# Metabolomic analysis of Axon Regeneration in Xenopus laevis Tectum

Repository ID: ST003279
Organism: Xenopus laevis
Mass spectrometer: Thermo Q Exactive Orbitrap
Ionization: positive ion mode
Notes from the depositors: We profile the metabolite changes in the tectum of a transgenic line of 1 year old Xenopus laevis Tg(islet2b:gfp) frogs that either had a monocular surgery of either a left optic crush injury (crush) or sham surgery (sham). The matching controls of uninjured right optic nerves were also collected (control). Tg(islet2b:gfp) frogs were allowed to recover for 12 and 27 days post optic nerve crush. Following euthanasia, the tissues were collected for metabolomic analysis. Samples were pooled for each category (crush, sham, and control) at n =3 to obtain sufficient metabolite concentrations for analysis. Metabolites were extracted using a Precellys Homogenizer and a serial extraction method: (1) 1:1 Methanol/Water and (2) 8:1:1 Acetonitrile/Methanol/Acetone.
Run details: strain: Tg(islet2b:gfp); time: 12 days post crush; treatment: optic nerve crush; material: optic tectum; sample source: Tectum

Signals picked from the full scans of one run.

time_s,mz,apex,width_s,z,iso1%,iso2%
237,124.112,1.7e5,41,-,-,-
237,104.071,1.4e5,54,-,-,-
237,86.024,1.0e5,132,-,-,-
237,168.122,9.2e4,6,-,-,-
241,143.117,3.1e5,40,-,-,-
241,182.128,2.5e5,26,-,-,-
241,808.582,1.0e5,13,-,-,-
241,166.122,9.1e4,37,-,-,-
243,269.087,5.5e5,28,1,16,-
243,167.117,3.8e5,30,-,-,-
243,164.091,3.2e5,42,-,-,-
243,412.208,2.7e5,28,-,-,-
243,352.181,2.1e5,29,-,-,-
243,159.112,1.5e5,28,-,-,-
243,422.192,1.2e5,14,-,-,-
243,317.279,1.2e5,16,-,-,-
243,384.177,1.1e5,27,-,-,-
243,315.263,1.0e5,23,-,-,-
244,502.254,9.8e4,26,-,-,-
245,80.050,3.8e5,98,-,-,-
247,580.406,1.7e5,14,1,30,-
247,130.097,1.6e5,17,-,-,-
247,168.122,1.3e5,17,-,-,-
248,246.205,1.3e6,22,1,16,-
248,97.076,1.1e6,53,-,-,-
248,141.102,4.0e5,38,1,12,-
248,85.076,2.0e5,42,-,-,-
248,135.015,1.9e5,18,-,-,-
248,554.391,1.6e5,14,-,-,-
248,165.025,1.2e5,13,-,-,-
249,195.098,2.4e5,16,-,-,-
249,170.128,1.7e5,22,-,-,-
249,206.174,1.1e5,10,-,-,-
249,135.114,1.1e5,17,-,-,-
250,158.117,1.3e5,30,-,-,-
250,572.296,1.2e5,13,-,-,-
251,317.148,1.9e5,15,-,-,-
251,552.375,1.3e5,14,-,-,-
251,109.076,1.2e5,32,-,-,-
252,86.097,9.9e5,12,-,-,-
252,119.126,8.8e5,34,-,-,-
252,117.113,6.7e5,16,-,-,-
252,114.111,6.2e5,34,-,-,-
252,153.102,4.8e5,27,-,-,-
252,296.209,4.4e5,13,1,16,29
252,176.139,1.8e5,9,-,-,-
252,212.152,1.7e5,13,-,-,-
252,183.112,1.4e5,24,-,-,-
252,130.122,1.4e5,32,-,-,-
252,196.157,1.1e5,8,-,-,-
253,337.145,1.2e6,14,1,23,-
253,322.240,2.1e5,14,-,-,-
253,295.128,2.1e5,14,-,-,-
253,160.133,1.9e5,19,-,-,-
253,123.091,1.8e5,16,-,-,-
253,99.092,1.5e5,44,-,-,-
254,572.287,1.3e5,16,-,-,-
256,254.159,5.2e5,30,-,-,-
256,115.086,2.4e5,34,-,-,-
257,98.043,1.6e5,148,-,-,-
257,70.066,9.7e4,67,-,-,-
258,91.113,8.0e5,40,-,-,-
258,72.081,6.6e5,47,1,5,-
258,222.169,5.4e5,150,-,-,-
258,167.154,1.6e5,10,-,-,-
258,427.244,1.4e5,18,-,-,-
260,83.057,2.1e5,6,-,-,-
261,240.143,1.4e5,50,-,-,-
262,160.096,1.9e5,29,-,-,-
262,210.129,1.5e5,15,-,-,-
262,150.077,9.9e4,9,-,-,-
263,138.066,1.5e6,128,-,-,-
263,130.086,9.7e4,74,-,-,-
263,81.044,9.6e4,6,-,-,-
263,206.077,9.6e4,12,-,-,-
265,77.071,1.5e5,35,-,-,-
265,210.128,1.4e5,16,-,-,-
265,238.128,1.2e5,24,-,-,-
266,178.107,2.7e5,25,-,-,-
266,87.056,1.9e5,47,-,-,-
266,168.122,1.4e5,19,-,-,-
266,114.091,1.2e5,67,-,-,-
266,210.169,1.1e5,72,-,-,-
266,190.107,1.1e5,23,-,-,-
268,205.096,1.0e6,22,1,20,-
268,129.102,9.1e5,46,1,7,-
268,139.086,8.5e5,13,1,7,-
268,196.003,6.6e5,23,-,-,-
268,521.333,6.4e5,9,1,28,33
268,485.357,5.6e5,12,1,30,-
268,168.113,4.4e5,32,-,-,-
268,131.081,3.8e5,23,-,-,-
268,181.028,3.4e5,24,-,-,-
268,168.126,3.3e5,7,-,-,-
268,157.097,3.1e5,15,-,-,-
268,240.180,2.5e5,60,-,-,-
268,169.097,2.2e5,14,-,-,-
268,237.030,2.0e5,23,-,-,-
268,225.071,1.8e5,17,-,-,-
268,169.133,1.8e5,12,-,-,-
